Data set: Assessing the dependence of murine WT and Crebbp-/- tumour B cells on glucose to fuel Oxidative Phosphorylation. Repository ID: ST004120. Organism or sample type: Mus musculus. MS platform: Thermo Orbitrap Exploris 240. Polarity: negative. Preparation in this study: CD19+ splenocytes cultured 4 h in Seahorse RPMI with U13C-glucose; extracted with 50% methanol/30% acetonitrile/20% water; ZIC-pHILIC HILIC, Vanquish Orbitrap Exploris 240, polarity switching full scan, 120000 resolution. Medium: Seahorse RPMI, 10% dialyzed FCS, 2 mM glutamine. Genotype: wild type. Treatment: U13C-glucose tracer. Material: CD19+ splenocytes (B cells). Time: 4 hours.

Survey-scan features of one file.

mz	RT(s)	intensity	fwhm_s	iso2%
81.046	19	2.0e6	10	-
80.965	19	8.1e5	11	-
186.104	19	8.0e5	8	-
166.054	23	6.4e6	7	-
169.098	24	8.6e5	17	-
169.098	27	8.4e5	10	-
94.981	30	9.7e5	10	-
237.124	30	7.3e5	7	-
81.046	30	2.0e6	8	-
237.124	32	7.3e5	6	-
81.046	33	2.0e6	11	-
80.965	33	8.6e5	10	-
186.104	34	8.5e5	35	-
135.093	37	1.6e6	9	-
94.981	37	9.6e5	9	-
166.054	38	6.7e6	16	-
169.098	39	8.7e5	11	-
135.093	42	1.6e6	14	-
94.981	45	9.4e5	5	-
237.124	45	7.6e5	11	-
80.965	47	8.3e5	13	-
94.981	52	9.6e5	13	-
81.046	54	1.9e6	15	-
81.046	56	1.9e6	4	-
135.093	57	1.5e6	4	-
166.054	60	6.9e6	26	-
135.093	64	1.6e6	10	-
885.550	72	5.0e6	11	16
834.529	72	3.2e6	9	25
810.530	72	2.0e6	11	-
786.529	73	1.9e6	11	13
857.519	73	1.0e6	12	29
186.104	73	9.5e5	40	-
883.534	73	7.5e5	11	-
135.093	74	1.9e6	26	-
80.965	74	9.6e5	15	-
746.513	75	2.5e6	18	-
748.529	75	9.4e5	16	-
298.943	76	1.5e7	7	5
697.291	76	3.5e6	13	10
762.508	76	1.1e6	14	-
764.525	76	9.3e5	17	-
435.958	76	8.6e5	8	-
766.540	76	2.9e6	19	-
738.508	76	1.5e6	16	-
281.249	76	1.1e6	16	-
265.148	77	2.8e6	9	-
325.184	77	1.1e6	13	-
790.540	77	8.8e5	16	-
362.237	77	7.3e5	9	-
251.096	78	3.5e6	7	5
818.556	78	2.4e6	18	-
842.556	78	2.3e6	17	-
747.517	78	1.6e6	16	-
209.085	78	1.6e6	5	-
311.169	78	1.3e6	13	-
421.226	78	1.1e6	13	-
80.965	78	8.4e5	5	-
750.545	78	7.5e5	18	24
283.255	79	2.2e6	14	-
283.254	79	1.8e6	6	-
255.222	79	1.2e6	15	-
283.273	79	1.2e6	13	-
283.250	79	8.5e5	10	-
868.571	79	7.8e5	16	-
227.202	80	3.9e6	6	-
163.062	80	1.7e6	11	-
820.572	81	1.4e6	20	17
375.311	81	1.2e6	15	-
283.264	82	2.5e8	16	2
311.296	82	2.7e6	15	-
269.249	82	1.9e6	16	-
239.060	82	1.4e6	9	-
70.816	82	9.9e5	16	-
284.263	82	9.9e5	7	-
209.085	82	9.3e5	5	-
241.217	82	8.9e5	20	-
713.574	82	8.8e5	15	17
255.233	83	3.6e8	16	1
202.079	83	4.8e6	18	-
722.513	83	2.1e6	15	-
347.280	83	1.9e6	15	13
365.246	83	1.9e6	12	36
870.587	83	8.3e5	20	-
393.278	84	6.9e6	12	31
695.564	84	6.1e6	12	10
723.595	84	4.5e6	13	14
357.301	84	1.9e6	16	-
329.270	84	1.7e6	15	-
687.578	84	1.7e6	11	10
694.568	84	1.5e6	13	-
722.599	84	1.1e6	13	-
792.539	84	1.0e6	19	-
666.536	84	7.8e5	11	-
667.533	85	3.1e6	11	9
255.226	85	2.8e6	14	-
255.224	85	2.6e6	13	-
81.046	85	2.3e6	19	-
283.256	85	2.1e6	11	-
163.062	85	1.9e6	7	-
